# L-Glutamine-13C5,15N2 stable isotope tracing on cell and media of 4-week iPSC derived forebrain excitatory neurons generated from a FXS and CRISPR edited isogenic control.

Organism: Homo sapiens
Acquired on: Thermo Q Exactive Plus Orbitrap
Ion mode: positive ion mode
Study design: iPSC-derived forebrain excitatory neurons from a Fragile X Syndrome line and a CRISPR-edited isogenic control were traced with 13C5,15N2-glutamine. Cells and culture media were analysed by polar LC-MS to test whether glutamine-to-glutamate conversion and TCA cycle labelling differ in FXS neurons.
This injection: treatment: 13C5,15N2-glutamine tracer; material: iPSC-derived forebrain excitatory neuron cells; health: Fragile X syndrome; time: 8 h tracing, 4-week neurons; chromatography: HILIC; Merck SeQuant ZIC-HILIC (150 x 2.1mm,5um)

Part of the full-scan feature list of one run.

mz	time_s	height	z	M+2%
208.082	461	1.8e5	-	-
747.225	461	1.5e5	-	-
188.092	461	1.5e5	-	-
159.076	461	1.4e5	-	-
76.076	461	1.4e5	-	-
75.057	461	1.3e5	-	-
366.108	461	1.1e5	-	-
146.092	461	1.1e5	-	-
235.094	462	9.4e5	-	-
253.105	462	6.3e5	-	-
280.139	462	5.1e5	-	-
356.155	462	5.0e5	-	-
260.071	462	4.7e5	-	-
221.063	462	4.2e5	-	-
216.087	462	4.1e5	-	-
219.573	462	3.2e5	-	-
476.190	462	2.7e5	-	-
289.092	462	2.7e5	-	-
89.055	462	2.2e5	-	-
124.024	462	1.5e5	-	-
368.135	462	1.4e5	-	-
488.178	463	9.7e5	1	-
98.060	463	5.6e5	-	-
143.082	463	4.6e5	-	-
97.029	463	4.1e5	-	-
180.062	463	3.4e5	-	-
297.080	463	2.6e5	-	-
218.060	463	2.1e5	-	-
203.139	463	2.1e5	-	-
338.109	463	2.0e5	-	-
251.046	463	2.0e5	-	-
428.149	463	1.9e5	-	-
105.045	463	1.5e5	-	-
106.069	463	1.4e5	-	-
238.108	463	1.3e5	-	-
374.159	463	1.1e5	-	-
585.175	465	8.7e5	1	-
97.076	465	8.5e5	-	-
146.081	465	8.1e5	-	-
125.071	465	7.9e5	-	-
308.115	465	7.5e5	-	-
79.034	465	7.1e5	-	-
199.056	465	4.9e5	-	-
411.134	465	4.7e5	-	-
190.055	465	3.3e5	-	-
274.090	465	3.3e5	-	-
389.152	465	3.0e5	-	-
383.116	465	2.9e5	-	-
584.177	465	2.2e5	-	-
341.174	465	2.0e5	-	-
77.071	465	2.0e5	-	-
240.138	465	1.8e5	-	-
143.154	465	1.7e5	-	-
179.118	465	1.1e5	-	-
198.043	465	8.9e4	-	-
280.106	466	8.4e5	-	-
120.070	466	8.2e5	-	-
124.079	466	6.8e5	-	-
314.146	466	6.4e5	-	-
316.104	466	5.9e5	-	-
259.573	466	3.7e5	-	-
120.059	466	3.6e5	-	-
316.186	466	2.9e5	-	-
487.182	466	2.6e5	-	-
200.184	466	2.1e5	-	-
227.562	466	2.1e5	-	-
158.030	466	2.0e5	-	-
502.161	466	1.9e5	-	-
103.052	466	1.3e5	-	-
190.071	466	1.1e5	-	-
311.122	468	5.0e5	-	-
312.140	468	4.4e5	-	-
532.195	468	3.8e5	-	-
202.107	468	3.4e5	-	-
503.192	468	2.6e5	-	-
140.002	468	2.2e5	-	-
120.108	468	1.8e5	-	-
211.552	468	1.1e5	-	-
297.133	469	7.5e5	-	-
291.118	469	4.3e5	-	-
232.085	469	3.6e5	-	-
279.122	469	3.4e5	-	-
119.066	469	1.6e5	-	-
262.077	469	1.5e5	-	-
74.532	469	1.2e5	-	-
297.125	471	1.0e6	-	-
111.075	471	8.4e5	-	-
262.096	471	6.4e5	-	-
244.085	471	5.9e5	-	-
279.115	471	4.6e5	-	-
262.108	471	4.6e5	-	-
314.133	471	4.3e5	-	-
337.118	471	3.5e5	-	-
184.097	471	3.2e5	-	-
259.140	471	2.5e5	-	-
251.120	471	2.3e5	-	-
350.149	471	2.3e5	-	-
151.097	471	1.9e5	-	-
198.124	471	1.4e5	-	-
167.065	471	1.3e5	-	-
504.189	472	9.5e5	1	-
133.074	472	4.8e5	-	-
115.088	472	3.6e5	-	-
313.137	472	3.1e5	-	-
316.191	473	3.6e5	-	-
292.115	473	2.6e5	-	-
653.241	473	2.2e5	-	-
267.579	473	1.9e5	-	-
231.095	473	1.2e5	-	-
141.066	473	1.0e5	-	-
280.092	475	7.1e5	-	-
138.103	475	4.4e5	-	-
302.071	475	3.4e5	-	-
75.058	475	2.2e5	-	-
279.068	475	1.4e5	-	-
193.134	475	1.1e5	-	-
220.557	476	9.2e5	-	-
282.087	476	8.8e5	2	-
198.087	476	5.8e5	-	-
91.052	476	5.0e5	-	-
297.091	476	4.4e5	-	-
391.090	476	4.3e5	-	-
107.061	476	2.6e5	-	-
109.029	476	2.6e5	-	-
572.150	476	2.5e5	-	-
203.563	476	2.5e5	-	-
163.564	476	2.2e5	-	-
124.024	476	2.1e5	-	-
259.590	476	1.3e5	-	-
85.029	478	8.1e5	-	-
212.569	478	7.7e5	2	-
294.068	478	7.5e5	2	-
127.039	478	4.4e5	-	-
281.030	478	4.1e5	-	-
167.048	478	3.9e5	-	-
367.065	478	3.5e5	-	-
102.034	478	3.4e5	-	-
94.062	478	3.1e5	-	-
171.552	478	2.8e5	-	-
129.066	478	2.5e5	-	-
135.073	478	2.5e5	-	-
376.111	478	2.5e5	-	-
143.019	478	2.3e5	-	-
131.082	478	1.6e5	-	-
290.076	479	6.9e5	-	-
151.039	479	6.0e5	-	-
178.074	479	4.8e5	-	-
143.050	479	3.9e5	-	-
94.046	479	3.4e5	-	-
348.070	479	3.0e5	-	-
253.023	479	2.9e5	-	-
209.033	479	2.9e5	-	-
384.100	479	2.1e5	-	-
232.111	480	9.5e5	-	-
112.087	480	9.3e5	-	-
200.044	480	8.0e5	-	-
196.098	480	7.5e5	-	-
111.069	480	5.9e5	-	-
184.046	480	5.8e5	-	-
145.050	480	4.9e5	-	-
388.093	480	4.2e5	-	-
309.165	480	4.0e5	-	-
192.055	480	3.4e5	-	-
181.028	480	3.0e5	-	-
377.184	480	2.5e5	-	-
163.060	480	2.3e5	-	-
156.141	480	2.3e5	-	-
134.072	480	1.5e5	-	-
228.232	480	1.4e5	-	-
148.043	482	6.4e5	-	-
300.119	482	4.3e5	-	-
81.034	482	2.3e5	-	-
139.050	482	2.2e5	-	-
154.073	483	8.1e5	-	-
526.171	483	5.3e5	-	-
356.120	483	3.8e5	-	-
579.151	483	2.9e5	-	-
212.089	485	2.9e5	-	-
175.119	485	2.5e5	-	-
175.066	486	7.8e5	-	-
175.072	486	6.0e5	-	-
345.114	486	4.7e5	-	-
106.082	486	2.9e5	-	-
154.025	487	9.6e5	-	-
136.054	487	8.6e5	-	-
136.012	487	8.5e5	-	-
89.042	487	7.8e5	-	-
151.077	487	4.9e5	-	-
199.072	487	3.6e5	-	-
86.052	487	3.5e5	-	-
182.093	487	3.5e5	-	-
89.108	487	2.4e5	-	-
194.041	487	2.3e5	-	-
150.087	489	6.5e5	-	-
152.087	489	5.3e5	-	-
133.054	489	4.4e5	-	-
217.083	489	4.0e5	-	-
331.134	489	2.8e5	-	-
151.083	490	9.3e5	-	-
85.042	490	6.1e5	-	-
171.076	490	5.9e5	-	-
150.080	490	5.7e5	-	-
118.053	490	5.6e5	-	-
75.057	490	5.3e5	-	-
482.216	490	5.0e5	-	-
91.060	490	4.9e5	-	-
85.048	490	4.4e5	-	-
112.071	490	4.2e5	-	-
162.079	490	4.2e5	-	-
87.049	490	3.5e5	-	-
329.148	490	3.0e5	-	-
97.042	490	1.8e5	-	-
250.092	492	8.1e5	-	-
375.195	492	6.9e5	-	-
150.074	492	5.4e5	-	-
307.167	492	4.8e5	-	-
160.076	492	4.4e5	-	-
498.193	492	3.6e5	-	-
106.075	492	3.5e5	-	-
105.068	492	2.5e5	-	-
154.067	493	1.0e6	-	-
128.071	493	8.1e5	-	-
154.150	493	7.1e5	-	-
82.052	493	5.7e5	-	-
194.085	493	4.8e5	-	-
392.185	493	3.8e5	-	-
89.060	493	3.7e5	-	-
134.064	493	3.4e5	-	-
365.174	493	3.4e5	-	-
83.050	493	3.4e5	-	-
136.047	495	8.9e5	-	-
111.044	495	7.1e5	-	-
109.094	495	6.9e5	-	-
154.104	495	5.8e5	-	-
252.144	495	3.0e5	-	-
89.047	495	2.5e5	-	-
330.137	495	1.7e5	-	-
329.148	496	4.5e5	-	-
87.058	496	2.2e5	-	-
576.193	497	7.4e5	-	-
351.118	497	7.0e5	-	-
89.059	497	6.4e5	-	-
132.115	497	4.1e5	-	-
232.064	497	2.3e5	-	-
381.079	499	8.0e5	-	-
147.079	499	6.0e5	-	-
75.058	499	5.0e5	-	-
340.111	499	3.9e5	-	-
351.131	499	2.6e5	-	-
201.133	499	1.5e5	-	-
144.982	500	7.8e5	-	-
178.123	500	4.0e5	-	-
236.073	500	2.5e5	-	-
217.115	500	2.2e5	-	-
262.108	500	1.9e5	-	-
244.085	500	1.6e5	-	-
548.174	500	1.3e5	-	-
275.103	500	1.1e5	-	-
373.113	502	3.9e5	-	-
214.025	502	3.8e5	-	-
277.150	502	3.5e5	-	-
119.118	502	2.7e5	-	-
168.066	502	2.4e5	-	-
168.077	502	1.4e5	-	-
367.066	502	1.2e5	-	-
331.125	502	1.2e5	-	-
367.095	502	9.4e4	-	-
352.226	502	6.5e4	-	-
75.058	503	2.1e5	-	-
409.139	503	2.1e5	-	-
165.051	503	1.6e5	-	-
127.052	503	7.6e4	-	-
194.033	505	2.0e5	-	-
289.079	505	1.9e5	-	-
216.049	505	1.7e5	-	-
246.113	505	1.5e5	-	-
74.098	505	1.5e5	-	-
105.045	505	1.3e5	-	-
282.118	505	1.2e5	-	-
108.081	505	9.5e4	-	-
112.059	505	9.2e4	-	-
90.092	506	9.4e5	-	-
110.060	506	3.8e5	-	-
200.041	506	2.3e5	-	-
128.954	506	2.0e5	-	-
138.055	506	1.3e5	-	-
108.084	506	8.5e4	-	-
183.078	506	7.6e4	-	-
95.086	506	6.1e4	-	-
279.093	506	5.9e4	-	-
271.143	507	8.8e4	-	-
87.045	509	1.6e5	-	-
325.076	510	1.7e5	-	-
110.067	510	1.1e5	-	-
281.099	510	1.1e5	-	-
184.079	510	7.5e4	-	-
186.113	510	7.5e4	-	-
168.069	510	7.4e4	-	-
282.064	510	7.3e4	-	-
191.040	510	7.1e4	-	-
209.038	510	4.8e4	-	-
203.114	512	6.1e5	-	-
455.186	512	2.4e5	-	-
445.165	512	1.8e5	-	-
269.023	512	1.4e5	-	-
303.081	512	1.4e5	-	-
156.086	512	1.3e5	-	-
245.101	512	1.1e5	-	-
165.988	512	1.0e5	-	-
171.088	512	9.5e4	-	-
110.075	512	8.2e4	-	-
156.014	512	8.0e4	-	-
220.108	512	7.3e4	-	-
167.118	512	6.0e4	-	-
285.124	512	5.9e4	-	-
154.134	512	5.4e4	-	-
185.129	512	4.7e4	-	-
76.040	513	8.6e5	-	-
153.077	513	6.6e5	-	-
156.070	513	5.4e5	-	-
233.062	513	4.8e5	-	-
277.038	513	3.4e5	-	-
111.069	513	2.7e5	-	-
180.062	513	2.1e5	-	-
367.164	513	2.1e5	-	-
203.052	513	1.9e5	-	-
290.066	513	1.9e5	-	-
271.126	513	1.9e5	-	-
271.021	513	1.4e5	-	-
275.160	513	1.4e5	-	-
244.078	513	1.4e5	-	-
214.067	513	1.4e5	-	-
132.066	513	1.4e5	-	-
156.088	513	1.2e5	-	-
193.095	513	9.3e4	-	-
360.086	513	8.8e4	-	-
169.046	513	8.7e4	-	-
160.097	513	7.8e4	-	-
149.082	513	7.1e4	-	-
226.050	513	7.0e4	-	-
430.106	513	6.6e4	-	-
219.134	513	6.6e4	-	-
202.098	513	6.0e4	-	-
107.047	513	5.9e4	-	-
257.041	513	5.5e4	-	-
88.040	515	5.9e5	-	-
249.144	515	5.1e5	-	-
156.084	515	5.1e5	-	-
156.071	515	4.8e5	-	-
255.044	515	4.0e5	-	-
115.088	515	2.8e5	-	-
382.068	515	2.4e5	-	-
156.063	515	2.1e5	-	-
82.053	515	1.5e5	-	-
338.104	515	1.5e5	-	-
110.069	515	1.5e5	-	-
110.076	515	1.4e5	-	-
274.088	515	1.4e5	-	-
404.063	515	1.3e5	-	-
212.005	515	1.3e5	-	-
110.068	515	1.3e5	-	-
329.149	515	1.2e5	-	-
299.037	515	1.1e5	-	-
117.066	515	1.1e5	-	-
184.027	515	1.1e5	-	-
148.061	515	1.1e5	-	-
140.043	515	9.6e4	-	-
317.039	515	8.8e4	-	-
509.093	515	8.4e4	-	-
249.039	515	7.9e4	-	-
101.035	515	7.9e4	-	-
158.077	515	7.4e4	-	-
128.144	515	7.4e4	-	-
233.149	515	6.5e4	-	-
204.087	515	6.1e4	-	-
214.144	515	5.6e4	-	-
89.108	516	2.9e5	-	-
266.123	516	2.5e5	-	-
231.134	516	1.9e5	-	-
156.057	516	1.5e5	-	-
139.050	516	1.3e5	-	-
156.097	516	9.4e4	-	-
228.171	516	8.5e4	-	-
240.109	516	8.4e4	-	-
296.070	516	6.8e4	-	-
305.146	517	2.0e5	-	-
175.108	517	1.8e5	-	-
377.185	517	1.3e5	-	-
158.084	517	9.4e4	-	-
582.273	517	9.1e4	-	-
361.101	517	8.3e4	-	-
405.199	517	7.8e4	-	-
207.107	517	7.7e4	-	-
189.123	517	6.9e4	-	-
290.269	517	5.0e4	-	-
280.139	519	9.5e4	-	-
108.045	519	8.1e4	-	-
163.098	519	6.1e4	-	-
129.074	519	5.8e4	-	-
151.017	519	5.2e4	-	-
